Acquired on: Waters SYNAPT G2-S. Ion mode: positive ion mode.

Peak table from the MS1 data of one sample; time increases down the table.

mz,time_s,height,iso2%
146.166,26,1.0e3,-
101.020,27,8.7e3,-
189.047,27,6.8e3,-
143.042,27,6.0e3,-
138.973,28,8.9e3,-
126.973,28,4.2e3,-
291.155,29,2.6e3,-
273.144,29,2.4e3,-
347.121,30,4.7e3,-
189.160,30,4.5e3,-
100.076,32,7.4e2,-
141.066,33,6.4e3,-
365.105,33,5.6e3,-
132.102,33,4.1e3,-
160.097,33,3.7e3,-
705.184,33,3.5e3,-
133.080,33,2.0e3,-
114.092,33,1.6e3,-
383.079,33,1.3e3,-
157.061,33,1.2e3,-
543.131,34,7.7e3,-
189.123,34,7.5e3,-
110.072,34,6.6e3,-
132.066,34,4.7e3,-
152.082,34,4.3e3,-
156.077,34,3.6e3,-
129.103,34,3.0e3,-
527.157,34,2.8e3,-
102.055,34,2.7e3,-
293.063,34,2.7e3,-
180.077,34,2.6e3,-
277.090,34,2.2e3,-
125.071,34,2.1e3,-
453.124,34,2.1e3,-
225.087,34,1.1e3,-
246.133,34,9.9e2,-
176.128,34,9.8e2,-
689.209,34,6.7e2,-
170.093,35,7.3e3,-
187.108,35,5.2e3,-
